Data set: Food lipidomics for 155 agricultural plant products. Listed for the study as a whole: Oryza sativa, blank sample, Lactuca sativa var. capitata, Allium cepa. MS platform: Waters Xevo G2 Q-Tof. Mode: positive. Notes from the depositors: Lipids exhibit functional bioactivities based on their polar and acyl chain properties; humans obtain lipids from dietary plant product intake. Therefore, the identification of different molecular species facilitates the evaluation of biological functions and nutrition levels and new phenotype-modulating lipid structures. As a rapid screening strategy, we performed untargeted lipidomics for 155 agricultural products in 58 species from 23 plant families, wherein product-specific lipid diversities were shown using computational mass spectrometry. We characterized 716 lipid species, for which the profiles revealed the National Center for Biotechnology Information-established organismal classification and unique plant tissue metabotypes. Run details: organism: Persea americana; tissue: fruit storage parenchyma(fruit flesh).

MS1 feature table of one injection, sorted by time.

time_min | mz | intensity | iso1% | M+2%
0.92 | 139.0428 | 8.8e2 | - | -
0.92 | 118.0888 | 7.9e2 | - | -
0.93 | 462.3042 | 3.0e3 | - | -
0.93 | 432.3317 | 1.0e3 | - | -
0.93 | 490.3316 | 9.2e2 | - | -
0.93 | 337.2706 | 7.7e2 | - | -
0.93 | 209.1534 | 4.9e2 | - | -
0.93 | 129.1069 | 3.3e2 | - | -
0.93 | 400.3132 | 5.3e2 | - | -
0.93 | 413.2873 | 4.9e2 | - | -
0.94 | 435.2733 | 2.3e3 | - | -
0.94 | 149.9321 | 1.8e3 | - | -
0.94 | 190.9599 | 1.2e3 | - | -
0.94 | 171.1475 | 1.1e3 | - | -
0.94 | 439.2977 | 7.2e2 | - | -
0.94 | 444.3334 | 4.8e2 | - | -
0.94 | 491.3383 | 4.1e2 | - | -
0.94 | 411.2773 | 4.0e2 | - | -
0.95 | 153.1273 | 7.7e2 | - | -
0.95 | 473.3310 | 5.3e2 | - | -
0.96 | 375.2482 | 2.1e3 | - | -
0.96 | 428.2957 | 1.4e3 | - | -
0.96 | 569.4813 | 5.5e2 | - | -
0.96 | 371.2797 | 4.8e2 | - | -
0.96 | 257.2196 | 3.8e2 | - | -
0.96 | 345.2645 | 3.3e2 | - | -
0.98 | 575.4841 | 3.3e3 | - | -
0.98 | 335.2553 | 2.5e3 | - | -
0.98 | 185.1536 | 2.2e3 | - | -
0.98 | 302.2670 | 1.7e3 | - | -
0.98 | 123.1177 | 1.3e3 | - | -
0.98 | 576.4797 | 9.8e2 | - | -
0.98 | 393.1299 | 9.0e2 | - | -
0.98 | 189.1655 | 8.2e2 | - | -
0.98 | 213.1860 | 7.8e2 | - | -
0.98 | 321.2819 | 6.9e2 | - | -
0.98 | 163.1485 | 6.6e2 | - | -
0.98 | 153.1305 | 6.6e2 | - | -
0.98 | 161.1353 | 6.5e2 | - | -
0.98 | 311.2582 | 4.8e2 | - | -
0.98 | 139.0430 | 4.4e2 | - | -
0.98 | 474.3315 | 3.9e2 | - | -
0.98 | 237.2210 | 3.1e2 | - | -
1.00 | 335.2588 | 3.1e3 | - | -
1.00 | 337.2700 | 2.2e3 | - | -
1.00 | 121.1019 | 1.9e3 | - | -
1.00 | 188.9585 | 1.8e3 | - | -
1.00 | 109.1014 | 1.6e3 | - | -
1.00 | 175.1491 | 1.4e3 | - | -
1.00 | 171.1409 | 1.1e3 | - | -
1.00 | 161.1270 | 8.4e2 | - | -
1.00 | 415.3155 | 7.3e2 | - | -
1.00 | 355.2727 | 6.7e2 | - | -
1.00 | 217.1972 | 6.5e2 | - | -
1.00 | 338.2803 | 6.3e2 | - | -
1.00 | 472.3339 | 5.8e2 | - | -
1.00 | 427.1728 | 3.8e2 | - | -
1.00 | 147.1242 | 3.4e2 | - | -
1.00 | 177.1637 | 3.2e2 | - | -
1.02 | 229.1963 | 2.3e3 | - | -
1.02 | 391.2447 | 1.8e3 | 22 | -
1.02 | 275.2378 | 1.7e3 | - | -
1.02 | 137.1334 | 8.9e2 | - | -
1.02 | 133.1015 | 8.3e2 | - | -
1.02 | 170.1365 | 6.7e2 | - | -
1.02 | 615.4863 | 6.5e2 | - | -
1.02 | 107.0872 | 5.6e2 | - | -
1.02 | 215.1784 | 5.4e2 | - | -
1.02 | 199.1746 | 4.7e2 | - | -
1.02 | 298.2361 | 4.7e2 | - | -
1.02 | 373.2916 | 3.9e2 | - | -
1.02 | 191.1760 | 3.9e2 | - | -
1.02 | 374.2825 | 3.8e2 | - | -
1.02 | 377.3300 | 3.8e2 | - | -
1.02 | 296.2229 | 3.1e2 | - | -
1.04 | 203.1800 | 1.1e3 | - | -
1.04 | 281.2088 | 1.0e3 | - | -
1.04 | 221.1905 | 9.4e2 | - | -
1.04 | 129.1024 | 7.2e2 | - | -
1.04 | 474.3462 | 6.0e2 | - | -
1.04 | 380.2913 | 5.5e2 | - | -
1.04 | 251.1884 | 5.0e2 | - | -
1.04 | 189.1604 | 4.4e2 | - | -
1.04 | 111.1156 | 3.9e2 | - | -
1.05 | 228.1963 | 1.4e3 | - | -
1.05 | 359.2516 | 1.1e3 | - | -
1.05 | 349.2414 | 6.1e2 | - | -
1.06 | 486.3055 | 3.0e3 | - | -
1.06 | 369.2615 | 2.0e3 | 20 | -
1.06 | 295.2659 | 5.1e2 | - | -
1.06 | 371.2900 | 4.8e2 | - | -
1.07 | 409.2564 | 1.5e3 | - | -
1.07 | 118.0860 | 6.7e2 | - | -
1.07 | 119.0831 | 4.4e2 | - | -
1.07 | 146.9800 | 4.4e2 | - | -
1.08 | 353.2675 | 2.8e3 | - | -
1.08 | 337.2736 | 1.9e3 | - | -
1.09 | 190.9584 | 1.2e3 | - | -
1.11 | 295.2623 | 7.8e2 | - | -
1.14 | 213.1495 | 2.6e3 | - | -
1.14 | 453.3338 | 2.0e3 | - | -
1.14 | 255.1984 | 1.7e3 | - | -
1.14 | 454.3413 | 1.2e3 | - | -
1.14 | 247.2386 | 1.1e3 | - | -
1.14 | 394.2967 | 1.1e3 | - | -
1.14 | 237.1838 | 1.1e3 | - | -
1.14 | 167.1070 | 8.9e2 | - | -
1.14 | 155.1076 | 7.8e2 | - | -
1.14 | 472.3253 | 7.3e2 | - | -
1.14 | 257.2269 | 6.8e2 | - | -
1.18 | 187.1460 | 3.2e3 | - | -
1.18 | 357.2976 | 2.9e3 | - | -
1.18 | 442.3145 | 2.5e3 | - | -
1.18 | 449.2277 | 1.6e3 | - | -
1.18 | 356.2859 | 1.2e3 | - | -
1.18 | 201.1625 | 5.9e2 | - | -
1.18 | 401.3227 | 4.7e2 | - | -
1.18 | 370.2907 | 3.6e2 | - | -
1.21 | 147.1177 | 3.4e3 | - | -
1.21 | 193.1217 | 3.4e3 | - | -
1.21 | 133.1018 | 3.2e3 | - | -
1.21 | 107.0858 | 3.0e3 | - | -
1.21 | 175.1120 | 2.8e3 | - | -
1.21 | 137.1330 | 2.6e3 | - | -
1.21 | 243.2116 | 2.5e3 | - | -
1.21 | 333.2446 | 2.1e3 | - | -
1.21 | 297.2211 | 2.1e3 | - | -
1.21 | 410.2881 | 1.8e3 | - | -
1.21 | 205.1945 | 1.7e3 | - | -
1.21 | 273.2198 | 1.6e3 | - | -
1.21 | 119.0859 | 1.6e3 | - | -
1.21 | 357.3023 | 1.6e3 | - | -
1.21 | 187.1542 | 1.4e3 | - | -
1.21 | 233.1916 | 1.4e3 | - | -
1.21 | 151.1493 | 1.2e3 | - | -
1.21 | 190.9604 | 9.8e2 | - | -
1.21 | 173.1316 | 9.6e2 | - | -
1.21 | 151.1122 | 8.5e2 | - | -
1.21 | 376.2499 | 8.2e2 | - | -
1.21 | 353.2580 | 6.8e2 | - | -
1.21 | 209.1208 | 5.1e2 | - | -
1.21 | 451.2259 | 4.0e2 | - | -
1.21 | 391.2854 | 3.3e2 | - | -
1.24 | 358.2943 | 4.1e3 | - | -
1.24 | 161.1327 | 3.9e3 | - | -
1.24 | 185.1536 | 2.5e3 | - | -
1.24 | 372.3077 | 1.9e3 | - | -
1.24 | 215.1809 | 1.6e3 | - | -
1.24 | 177.1645 | 1.6e3 | - | -
1.24 | 153.1271 | 1.3e3 | - | -
1.24 | 111.1168 | 8.7e2 | - | -
1.24 | 137.0958 | 7.9e2 | - | -
1.24 | 219.2123 | 7.8e2 | - | -
1.24 | 148.1221 | 7.2e2 | - | -
1.24 | 359.3086 | 7.0e2 | - | -
1.24 | 207.1709 | 5.7e2 | - | -
1.24 | 211.1436 | 4.5e2 | - | -
1.24 | 127.1139 | 4.0e2 | - | -
1.24 | 149.0974 | 3.8e2 | - | -
1.27 | 384.2739 | 3.7e3 | - | -
1.27 | 426.2888 | 2.0e3 | - | -
1.27 | 267.1687 | 1.3e3 | - | -
1.27 | 118.0887 | 6.0e2 | - | -
1.27 | 213.1847 | 5.6e2 | - | -
1.31 | 275.2327 | 1.5e3 | - | -
1.31 | 165.1639 | 1.3e3 | - | -
1.31 | 181.1219 | 1.0e3 | - | -
1.31 | 457.3683 | 9.0e2 | - | -
1.31 | 293.2497 | 8.3e2 | - | -
1.34 | 363.2903 | 3.3e3 | - | -
1.34 | 197.1179 | 2.4e3 | - | -
1.34 | 217.1591 | 2.1e3 | - | -
1.34 | 832.5570 | 2.0e3 | - | -
1.34 | 199.1489 | 1.7e3 | - | -
1.34 | 456.3540 | 1.7e3 | - | -
1.34 | 322.2848 | 1.0e3 | - | -
1.34 | 394.2745 | 9.8e2 | - | -
1.34 | 177.1279 | 9.1e2 | - | -
1.34 | 201.1664 | 8.4e2 | - | -
1.34 | 159.1160 | 6.8e2 | - | -
1.34 | 131.0883 | 6.1e2 | - | -
1.34 | 454.3523 | 5.8e2 | - | -
1.38 | 211.1333 | 3.7e3 | - | -
1.38 | 335.2586 | 3.6e3 | - | -
1.38 | 339.2885 | 3.0e3 | - | -
1.38 | 285.2547 | 2.1e3 | - | -
1.38 | 271.2390 | 6.1e2 | - | -
1.38 | 473.3411 | 5.6e2 | - | -
1.38 | 140.1438 | 5.4e2 | - | -
1.38 | 144.9805 | 5.3e2 | - | -
1.38 | 255.1582 | 4.6e2 | - | -
1.38 | 426.3143 | 4.5e2 | - | -
1.44 | 470.2996 | 1.3e3 | - | -
1.44 | 472.3183 | 7.4e2 | - | -
1.44 | 453.2459 | 7.2e2 | - | -
1.44 | 247.2018 | 4.2e2 | - | -
1.48 | 149.1330 | 3.5e3 | - | -
1.48 | 470.3153 | 1.4e3 | - | -
1.51 | 494.3180 | 1.7e3 | - | -
1.51 | 118.0919 | 3.4e2 | - | -
1.54 | 353.2656 | 1.8e3 | - | -
1.54 | 305.2802 | 6.1e2 | - | -
1.54 | 442.3375 | 3.9e2 | - | -
1.56 | 458.3612 | 4.2e2 | - | -
1.57 | 432.3300 | 2.7e3 | - | -
1.57 | 420.2790 | 2.0e3 | - | -
1.57 | 455.3436 | 1.7e3 | - | -
1.57 | 439.3072 | 1.0e3 | - | -
1.60 | 277.2513 | 3.8e3 | - | -
1.60 | 423.3087 | 3.6e3 | - | -
1.60 | 137.1323 | 3.5e3 | - | -
1.60 | 151.1482 | 3.2e3 | - | -
1.60 | 347.2178 | 3.0e3 | - | -
1.60 | 473.3347 | 2.8e3 | - | -
1.60 | 363.2871 | 2.3e3 | - | -
1.60 | 123.1169 | 2.3e3 | - | -
1.60 | 438.2943 | 9.5e2 | - | -
1.60 | 454.3140 | 5.8e2 | - | -
1.60 | 243.2076 | 4.9e2 | - | -
1.60 | 139.0440 | 3.1e2 | - | -
1.64 | 121.1009 | 3.8e3 | - | -
1.64 | 342.2563 | 2.5e3 | - | -
1.64 | 472.3327 | 2.1e3 | - | -
1.64 | 109.1006 | 1.7e3 | - | -
1.64 | 281.2197 | 1.7e3 | - | -
1.64 | 205.1962 | 1.2e3 | - | -
1.64 | 298.2744 | 9.9e2 | - | -
1.64 | 426.3223 | 9.8e2 | - | -
1.64 | 280.2643 | 9.6e2 | - | -
1.64 | 191.1778 | 7.1e2 | - | -
1.64 | 229.2009 | 5.0e2 | - | -
1.67 | 354.2567 | 1.3e3 | - | -
1.67 | 147.1174 | 8.5e2 | - | -
1.67 | 458.3296 | 6.0e2 | - | -
1.67 | 425.3109 | 4.3e2 | - | -
1.67 | 129.1070 | 3.6e2 | - | -
1.70 | 203.1800 | 3.4e3 | - | -
1.70 | 297.2193 | 1.7e3 | - | -
1.70 | 219.2100 | 1.6e3 | - | -
1.70 | 442.3222 | 1.3e3 | - | -
1.70 | 193.1235 | 1.2e3 | - | -
1.70 | 133.1009 | 1.1e3 | - | -
1.70 | 215.1764 | 8.9e2 | - | -
1.70 | 308.2274 | 8.9e2 | - | -
1.70 | 233.1889 | 8.6e2 | - | -
1.70 | 199.1701 | 8.3e2 | - | -
1.70 | 316.2320 | 8.2e2 | - | -
1.70 | 175.1117 | 7.6e2 | - | -
1.70 | 368.2704 | 7.2e2 | - | -
1.70 | 251.1953 | 7.1e2 | - | -
1.70 | 145.1001 | 6.3e2 | - | -
1.70 | 367.2452 | 6.1e2 | - | -
1.70 | 161.1304 | 4.4e2 | - | -
1.70 | 159.1147 | 4.3e2 | - | -
1.70 | 761.5155 | 3.7e2 | - | -
1.70 | 113.0593 | 3.1e2 | - | -
1.72 | 391.2500 | 1.4e3 | - | -
1.72 | 368.2910 | 7.5e2 | - | -
1.74 | 337.2717 | 1.7e3 | 20 | -
1.74 | 171.1479 | 1.1e3 | - | -
1.74 | 413.2908 | 8.4e2 | - | -
1.75 | 377.2691 | 2.6e3 | - | -
1.75 | 337.2773 | 1.8e3 | - | -
1.75 | 147.9319 | 1.6e3 | - | -
1.75 | 402.3167 | 1.2e3 | - | -
1.75 | 118.0869 | 8.3e2 | - | -
1.75 | 318.2563 | 7.4e2 | - | -
1.75 | 279.2290 | 6.9e2 | - | -
1.76 | 417.3189 | 2.2e3 | - | -
1.76 | 439.2949 | 2.0e3 | - | -
1.76 | 395.2765 | 1.6e3 | - | -
1.79 | 315.2314 | 3.5e3 | - | -
1.79 | 401.3221 | 1.2e3 | - | -
1.79 | 354.2652 | 1.1e3 | - | -
1.79 | 391.2750 | 5.8e2 | - | -
1.80 | 456.3265 | 2.7e3 | - | -
1.80 | 323.2964 | 3.3e2 | - | -
1.84 | 454.3175 | 3.3e3 | - | -
1.84 | 459.3424 | 1.4e3 | - | -
1.84 | 463.3071 | 1.0e3 | - | -
1.84 | 318.2445 | 7.5e2 | - | -
1.84 | 404.3001 | 7.1e2 | - | -
1.84 | 422.2982 | 5.4e2 | - | -
1.87 | 416.3322 | 4.1e3 | 26 | -
1.87 | 231.2102 | 3.9e3 | - | -
1.87 | 179.1796 | 3.4e3 | - | -
1.87 | 487.2957 | 3.3e3 | - | -
1.87 | 397.2920 | 2.3e3 | - | -
1.87 | 278.2586 | 1.9e3 | - | -
1.87 | 125.1321 | 1.7e3 | - | -
1.87 | 165.1627 | 1.4e3 | - | -
1.87 | 374.3271 | 1.4e3 | - | -
1.87 | 107.0864 | 1.3e3 | - | -
1.87 | 388.3393 | 1.2e3 | - | -
1.87 | 101.0601 | 1.1e3 | - | -
1.90 | 368.2771 | 2.5e3 | - | -
1.90 | 416.3396 | 1.9e3 | - | -
1.90 | 458.3541 | 8.3e2 | - | -
1.90 | 357.2387 | 7.1e2 | - | -
1.90 | 498.3425 | 6.1e2 | - | -
1.97 | 301.2500 | 4.1e3 | - | -
1.97 | 394.2944 | 1.5e3 | - | -
1.97 | 149.9304 | 1.4e3 | - | -
1.97 | 504.3297 | 8.6e2 | - | -
2.00 | 118.0889 | 6.9e2 | - | -
2.00 | 472.3225 | 3.2e2 | - | -
2.04 | 435.2653 | 3.0e3 | - | -
2.04 | 190.9579 | 1.3e3 | - | -
2.04 | 842.5954 | 5.1e2 | - | -
2.04 | 279.1582 | 4.0e2 | - | -
2.06 | 302.2526 | 3.3e3 | - | -
2.06 | 443.1695 | 7.2e2 | - | -
2.10 | 181.1227 | 3.7e3 | - | -
2.10 | 697.5340 | 3.0e3 | - | -
2.10 | 145.1024 | 2.6e3 | - | -
2.10 | 391.2268 | 2.5e3 | - | -
2.10 | 304.2623 | 8.5e2 | - | -
2.10 | 188.9608 | 7.7e2 | - | -
2.10 | 211.1690 | 6.7e2 | - | -
2.13 | 763.5283 | 3.8e3 | - | -
2.13 | 402.3202 | 3.7e3 | 32 | -
2.13 | 445.1827 | 2.6e3 | - | -
2.16 | 412.3383 | 2.6e3 | - | -
2.20 | 235.2424 | 3.4e3 | - | -
2.20 | 691.5462 | 2.8e3 | - | -
2.23 | 389.2637 | 9.4e2 | - | -
2.27 | 139.1119 | 3.7e3 | - | -
2.27 | 159.1168 | 3.7e3 | - | -
2.27 | 263.2347 | 3.1e3 | - | -
2.27 | 241.1908 | 2.6e3 | - | -
2.27 | 248.2436 | 2.2e3 | - | -
2.27 | 171.1405 | 1.5e3 | - | -
2.27 | 385.2910 | 1.2e3 | - | -
2.27 | 193.1965 | 1.0e3 | - | -
2.27 | 105.0707 | 6.4e2 | - | -
2.30 | 171.1166 | 3.2e3 | - | -
2.30 | 424.3387 | 2.9e3 | - | -
2.30 | 487.1799 | 2.3e3 | - | -
2.30 | 131.0881 | 2.0e3 | - | -
2.30 | 743.5711 | 2.0e3 | - | -
2.30 | 814.5662 | 9.0e2 | - | -
2.34 | 755.5434 | 2.6e3 | - | -
2.34 | 221.2239 | 1.3e3 | - | -
2.40 | 129.1017 | 7.5e2 | - | -
2.43 | 744.5799 | 1.8e3 | - | -
2.43 | 743.6015 | 1.5e3 | - | -
2.48 | 119.0852 | 3.9e3 | - | -
2.48 | 131.0858 | 3.3e3 | - | -
2.48 | 229.1949 | 3.1e3 | - | -
2.48 | 107.0867 | 2.7e3 | - | -
2.48 | 193.1943 | 1.5e3 | - | -
2.48 | 387.3040 | 1.4e3 | - | -
2.48 | 125.0968 | 1.1e3 | - | -
2.51 | 111.1166 | 3.8e3 | - | -
2.51 | 125.1329 | 2.7e3 | - | -
2.58 | 504.3201 | 5.5e2 | - | -
2.61 | 426.3552 | 4.1e3 | 24 | -
2.61 | 228.1975 | 1.3e3 | - | -
2.64 | 457.3484 | 3.3e3 | - | -
2.64 | 430.3523 | 1.2e3 | - | -
2.64 | 371.0981 | 8.9e2 | - | -
2.67 | 367.2811 | 2.9e3 | - | -
2.67 | 316.2630 | 1.4e3 | - | -
2.71 | 137.1329 | 3.8e3 | - | -
2.71 | 484.3862 | 3.5e3 | - | -
2.71 | 151.1484 | 3.2e3 | - | -
2.71 | 123.1171 | 2.6e3 | - | -
2.71 | 468.3667 | 1.7e3 | - | -
2.75 | 315.2315 | 3.6e3 | - | -
2.75 | 764.6001 | 3.4e3 | - | -
2.75 | 125.1329 | 2.1e3 | - | -
2.75 | 193.1972 | 6.0e2 | - | -
2.75 | 205.1916 | 5.6e2 | - | -
2.78 | 601.4253 | 2.1e3 | - | -
2.78 | 338.3413 | 9.1e2 | - | -
2.81 | 747.6058 | 1.2e3 | - | -
2.85 | 318.2773 | 3.6e3 | - | -
2.85 | 284.2932 | 2.3e3 | - | -
2.85 | 624.4848 | 3.6e2 | - | -
2.88 | 271.2411 | 2.1e3 | - | -
2.88 | 175.1494 | 1.1e3 | - | -
2.88 | 147.1175 | 1.0e3 | - | -
2.88 | 119.0865 | 8.0e2 | - | -
2.88 | 780.5624 | 4.7e2 | - | -
2.88 | 195.1231 | 3.3e2 | - | -
2.92 | 295.2622 | 4.0e3 | - | -
2.92 | 228.1949 | 4.0e3 | - | -
2.92 | 338.2772 | 2.4e3 | - | -
2.92 | 349.3117 | 2.2e3 | 24 | -
2.92 | 354.3001 | 2.0e3 | - | -
2.92 | 411.3347 | 8.9e2 | - | -
2.92 | 219.2120 | 7.9e2 | - | -
2.92 | 149.0213 | 7.5e2 | - | -
2.95 | 782.5654 | 1.7e3 | 56 | -
2.95 | 664.4827 | 8.8e2 | - | -
2.95 | 291.2320 | 4.3e2 | - | -
2.98 | 297.2779 | 1.9e3 | - | -
2.98 | 170.1337 | 1.0e3 | - | -
2.98 | 163.1329 | 9.1e2 | - | -
3.02 | 113.0616 | 1.2e3 | - | -
